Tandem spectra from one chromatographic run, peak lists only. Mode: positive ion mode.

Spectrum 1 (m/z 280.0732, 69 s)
mass/charge: 120.015,123.159,131.074,147.995,149.053,151.090,153.051,154.013,164.044,171.067,180.012,181.018,181.996,204.109,208.088,230.977,243.177,252.075,261.097,262.049,263.209
relative abundance: 0.026,0.029,0.026,0.045,0.026,0.024,0.125,0.028,0.024,0.021,1.000,0.072,0.112,0.020,0.033,0.023,0.028,0.049,0.033,0.028,0.027

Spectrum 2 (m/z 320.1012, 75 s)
mass/charge: 117.834,130.084,149.959,156.959,160.880,161.992,162.965,165.123,190.018,192.013,200.991,209.991,212.990,250.950,256.866,272.044,283.180,287.022,288.990,290.101,291.031,297.679,301.211,301.958,302.181,303.164,311.346,318.365
relative abundance: 0.030,0.049,0.033,0.030,0.090,0.275,0.029,0.039,0.181,0.032,0.078,0.035,0.055,0.037,0.034,0.127,0.046,0.037,0.029,1.000,0.153,0.046,0.136,0.037,0.080,0.099,0.030,0.071

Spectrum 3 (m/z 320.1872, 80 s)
mass/charge: 160.068,160.998,161.982,165.004,181.029,189.941,191.866,234.053,261.241,263.021,268.866,272.054,273.047,288.062,289.065,290.034,291.008,291.248,293.991,300.147,301.083,302.848,303.178
relative abundance: 0.038,0.047,0.170,0.042,0.057,0.091,0.025,0.020,0.048,0.026,0.022,0.095,0.035,0.049,0.022,1.000,0.243,0.027,0.033,0.047,0.072,0.064,0.072

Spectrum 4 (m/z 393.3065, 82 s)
mass/charge: 148.993,172.064,199.042,211.246,215.147,222.053,227.056,249.251,251.213,253.097,256.272,267.066,268.114,269.137,282.025,283.179,322.059,335.197,346.003,357.867,369.005,371.183,374.264,374.769,376.170,376.947,378.268,379.309
relative abundance: 0.092,0.119,0.111,0.104,0.066,0.068,0.075,0.070,0.177,0.060,0.063,0.436,1.000,0.566,0.096,0.077,0.065,0.073,0.082,0.072,0.148,0.106,0.082,0.062,0.130,0.073,0.060,0.078

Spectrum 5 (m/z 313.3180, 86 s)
mass/charge: 109.050,123.050,125.052,133.048,147.076,151.060,155.993,179.193,199.990,211.242,212.008,213.053,228.930,235.147,239.085,256.061,256.947,257.141,258.208,276.241,277.041,280.991,287.803,292.866,295.181,296.026,297.118,310.834
relative abundance: 0.249,0.132,0.091,0.175,0.094,0.103,0.174,0.094,0.264,0.101,0.431,0.144,0.139,0.176,0.218,1.000,0.245,0.096,0.182,0.138,0.145,0.172,0.157,0.147,0.639,0.230,0.194,0.192

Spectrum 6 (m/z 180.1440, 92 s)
mass/charge: 109.114,143.085,148.052,153.084,160.085,161.076,177.834
relative abundance: 0.232,0.088,0.130,0.192,1.000,0.272,0.329

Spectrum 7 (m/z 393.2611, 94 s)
mass/charge: 134.037,142.053,148.966,163.116,199.002,227.088,234.991,249.143,251.103,267.130,268.132,269.115,270.210,275.149,279.835,281.151,291.141,309.170,322.087,323.151,333.210,335.122,369.993,374.021,374.236,375.357,376.243,379.147
relative abundance: 0.230,0.091,0.165,0.109,0.098,0.182,0.089,0.111,0.247,0.203,1.000,0.354,0.098,0.130,0.118,0.130,0.118,0.116,0.112,0.098,0.139,0.098,0.175,0.247,0.121,0.097,0.243,0.108

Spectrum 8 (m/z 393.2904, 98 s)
mass/charge: 149.950,162.959,195.053,211.038,227.084,241.032,242.208,247.143,249.224,250.085,267.204,268.118,269.130,279.104,283.241,310.020,323.221,331.260,335.284,349.335,350.085,350.996,357.428,371.994,375.285,376.183,377.220,390.959
relative abundance: 0.110,0.139,0.089,0.114,0.094,0.200,0.126,0.094,0.128,0.088,0.265,1.000,0.564,0.181,0.120,0.108,0.161,0.130,0.110,0.166,0.117,0.201,0.090,0.094,0.237,0.221,0.336,0.126

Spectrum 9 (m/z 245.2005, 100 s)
mass/charge: 107.022,109.069,111.053,120.036,134.053,135.177,145.084,148.928,153.084,156.959,160.022,162.990,170.990,175.084,181.141,183.054,185.145,186.115,188.989,199.150,199.923,202.958,209.053,215.020,217.091,225.051,225.999,226.164
relative abundance: 0.100,0.308,0.113,1.000,0.094,0.033,0.060,0.046,0.155,0.066,0.056,0.214,0.086,0.374,0.193,0.246,0.047,0.190,0.032,0.228,0.105,0.032,0.135,0.027,0.571,0.034,0.209,0.152

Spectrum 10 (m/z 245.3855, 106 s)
mass/charge: 117.928,118.120,120.050,121.093,142.960,145.084,148.991,160.020,166.178,172.928,173.125,175.127,185.084,187.114,199.071,200.115,203.083,209.062,215.867,216.131,217.064,225.147,225.928,227.053,228.864,233.239
relative abundance: 0.094,0.113,1.000,0.140,0.061,0.206,0.234,0.044,0.059,0.104,0.055,0.063,0.035,0.211,0.393,0.023,0.039,0.336,0.129,0.033,0.996,0.119,0.072,0.122,0.062,0.039

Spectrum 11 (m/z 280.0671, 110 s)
mass/charge: 120.066,124.009,148.077,149.129,149.974,153.007,164.033,180.004,181.080,182.040,183.022,191.049,208.160,214.983,230.004,245.048,249.059,250.111,252.146,262.011
relative abundance: 0.025,0.021,0.025,0.022,0.022,0.134,0.022,1.000,0.070,0.102,0.025,0.028,0.029,0.027,0.023,0.021,0.039,0.023,0.022,0.026

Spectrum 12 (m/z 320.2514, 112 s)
mass/charge: 144.959,149.054,150.039,161.993,164.864,165.055,180.984,181.152,187.946,190.022,192.022,192.944,210.772,212.053,217.001,268.897,269.774,272.043,277.241,283.866,288.178,290.062,291.157,292.959,297.958,300.891,301.211,302.269
relative abundance: 0.024,0.029,0.048,0.133,0.025,0.038,0.086,0.029,0.088,0.227,0.044,0.042,0.025,0.028,0.067,0.044,0.043,0.074,0.025,0.036,0.073,1.000,0.260,0.103,0.073,0.025,0.038,0.026

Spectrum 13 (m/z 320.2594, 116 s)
mass/charge: 103.022,159.991,160.959,161.942,162.959,163.990,164.973,177.053,181.058,190.039,192.990,205.834,223.991,226.897,239.116,272.022,272.983,273.928,283.053,290.096,290.919,291.134,299.022,302.678,303.133,307.960
relative abundance: 0.036,0.022,0.029,0.219,0.024,0.034,0.051,0.044,0.046,0.125,0.037,0.034,0.027,0.056,0.027,0.050,0.044,0.020,0.029,1.000,0.057,0.027,0.032,0.040,0.038,0.033

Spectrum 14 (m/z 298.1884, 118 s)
mass/charge: 180.029,181.043,182.048,279.140,280.042,281.041
relative abundance: 0.575,0.060,0.059,0.072,1.000,0.114

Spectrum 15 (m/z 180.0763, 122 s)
mass/charge: 120.111,157.986,158.928,159.884
relative abundance: 0.767,0.250,1.000,0.864

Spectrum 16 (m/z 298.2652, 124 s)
mass/charge: 153.078,180.035,181.030,182.007,239.109,279.087,280.023,281.071
relative abundance: 0.021,0.661,0.086,0.042,0.022,0.082,1.000,0.126

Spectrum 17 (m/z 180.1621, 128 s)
mass/charge: 102.981,120.094,123.052,142.960,150.022,159.036,159.866,160.987,161.942,164.928
relative abundance: 0.190,0.061,1.000,0.567,0.406,0.204,0.216,0.188,0.138,0.776

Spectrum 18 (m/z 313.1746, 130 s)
mass/charge: 102.050,107.115,123.136,131.022,150.116,156.990,164.147,177.070,189.085,200.028,229.209,237.130,242.022,256.011,257.171,258.030,266.182,271.053,277.959,280.870,284.112,293.109,294.959,295.150,296.212,297.127,298.991,310.084
relative abundance: 0.130,0.458,0.217,0.311,0.183,0.205,0.182,0.169,0.357,0.313,0.227,0.220,0.341,1.000,0.394,0.486,0.128,0.156,0.152,0.319,0.292,0.469,0.143,0.299,0.319,0.755,0.274,0.213

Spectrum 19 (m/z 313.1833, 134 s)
mass/charge: 111.145,117.147,123.054,125.015,135.116,137.038,147.010,155.903,159.053,171.080,199.874,200.025,201.209,205.068,211.147,256.043,257.216,265.991,268.116,277.052,277.834,278.272,281.116,293.200,295.120,296.116,296.709,297.007
relative abundance: 0.125,0.221,0.215,0.378,0.181,0.437,0.341,0.241,0.134,0.136,0.247,0.205,0.123,0.504,0.132,0.736,0.513,0.256,0.195,0.180,0.202,0.234,0.146,0.189,1.000,0.150,0.185,0.656

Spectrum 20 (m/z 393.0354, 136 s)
mass/charge: 112.992,134.098,148.954,157.112,166.925,185.103,215.061,235.061,251.038,260.709,267.116,268.086,268.204,269.147,282.956,308.085,332.306,334.964,336.960,345.101,349.777,375.231,375.948,376.271,377.091,377.291,383.334,391.334
relative abundance: 0.124,0.156,0.713,0.123,0.175,0.135,0.193,0.171,0.164,0.138,0.609,1.000,0.187,0.449,0.130,0.143,0.164,0.215,0.136,0.154,0.143,0.259,0.216,0.550,0.232,0.218,0.147,0.159

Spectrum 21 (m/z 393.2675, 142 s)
mass/charge: 131.145,149.045,199.112,215.066,227.196,251.048,265.253,266.027,267.072,268.123,269.103,269.330,278.936,281.088,285.211,335.176,350.271,351.816,364.053,369.965,372.717,374.850,375.215,376.266,377.104,377.373,379.209,383.710
relative abundance: 0.090,0.118,0.087,0.087,0.080,0.289,0.084,0.107,0.251,1.000,0.250,0.075,0.077,0.232,0.135,0.151,0.069,0.103,0.090,0.091,0.120,0.092,0.272,0.318,0.133,0.089,0.084,0.085

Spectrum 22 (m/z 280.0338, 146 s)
mass/charge: 121.094,123.057,135.102,136.049,139.041,148.021,149.034,153.015,154.057,165.941,180.005,181.011,182.050,208.011,209.100,243.147,246.900,249.116,252.105,261.176
relative abundance: 0.030,0.035,0.021,0.023,0.024,0.032,0.026,0.106,0.046,0.026,1.000,0.091,0.112,0.051,0.034,0.026,0.021,0.021,0.035,0.048

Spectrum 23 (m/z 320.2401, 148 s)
mass/charge: 105.116,151.039,152.052,160.952,161.951,174.116,181.021,188.960,189.920,191.979,192.959,194.897,210.845,214.897,225.991,231.053,251.053,272.030,272.262,273.914,276.991,285.179,290.081,291.089,300.115,301.123,303.090,312.241
relative abundance: 0.031,0.073,0.025,0.036,0.167,0.065,0.048,0.031,0.189,0.071,0.022,0.022,0.026,0.031,0.037,0.031,0.027,0.199,0.047,0.044,0.022,0.032,1.000,0.076,0.050,0.056,0.050,0.033

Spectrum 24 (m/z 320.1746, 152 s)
mass/charge: 110.022,160.873,161.904,164.955,181.017,182.053,189.987,191.241,191.899,215.241,230.084,250.979,260.180,260.959,265.210,272.045,272.279,272.959,277.116,279.027,283.192,284.116,285.147,290.086,300.838,302.109,302.928,311.058
relative abundance: 0.040,0.062,0.159,0.051,0.057,0.028,0.240,0.032,0.075,0.036,0.028,0.045,0.025,0.033,0.053,0.060,0.043,0.025,0.045,0.025,0.096,0.031,0.049,1.000,0.027,0.041,0.083,0.041

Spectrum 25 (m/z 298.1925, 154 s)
mass/charge: 152.979,180.024,181.012,182.077,239.069,252.097,279.166,280.021,281.043
relative abundance: 0.062,0.640,0.047,0.050,0.023,0.033,0.068,1.000,0.056

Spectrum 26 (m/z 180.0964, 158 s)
mass/charge: 150.084,151.022,159.858,160.895,161.932
relative abundance: 0.269,0.212,1.000,0.262,0.535

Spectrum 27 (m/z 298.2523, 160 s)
mass/charge: 111.022,153.098,180.015,181.047,182.039,263.161,279.262,280.048,281.088
relative abundance: 0.024,0.047,0.500,0.048,0.035,0.026,0.109,1.000,0.080

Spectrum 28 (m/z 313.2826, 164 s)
mass/charge: 104.959,109.053,112.897,138.996,156.062,157.178,199.888,201.772,205.102,206.022,231.096,239.054,246.053,253.889,255.116,255.976,257.211,266.991,268.088,279.054,282.975,292.844,293.259,294.086,295.043,295.216,296.099,296.940
relative abundance: 0.079,0.076,0.085,0.106,0.169,0.145,0.187,0.120,0.179,0.080,0.093,0.144,0.184,0.075,0.085,1.000,0.076,0.127,0.157,0.090,0.170,0.110,0.077,0.123,0.150,0.085,0.249,0.338

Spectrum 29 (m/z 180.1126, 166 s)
mass/charge: 107.022,120.108,135.990,148.084,151.022,158.925,159.977,160.973,163.053
relative abundance: 0.271,1.000,0.269,0.660,0.344,0.291,0.665,0.253,0.424

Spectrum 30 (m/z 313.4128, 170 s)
mass/charge: 145.116,176.803,196.210,199.991,206.991,212.016,219.237,229.116,233.084,233.990,239.053,249.053,251.084,252.049,252.936,256.053,257.197,264.865,265.123,268.136,275.991,281.803,284.148,288.803,293.834,295.101,297.099,298.241
relative abundance: 0.107,0.187,0.162,0.135,0.317,0.341,0.136,0.146,0.095,0.265,0.102,0.224,0.168,0.182,0.111,0.247,0.160,0.309,0.232,0.472,0.200,0.231,0.207,0.184,0.144,1.000,0.252,0.113

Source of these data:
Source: Fungi
Acquired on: amaZon X
Preparation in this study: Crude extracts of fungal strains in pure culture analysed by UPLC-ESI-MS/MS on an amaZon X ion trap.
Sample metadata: method: UPLC-ESI-MS/MS, amaZon X; setting: root endosphere isolate; material: crude extract of pure fungal culture
Title: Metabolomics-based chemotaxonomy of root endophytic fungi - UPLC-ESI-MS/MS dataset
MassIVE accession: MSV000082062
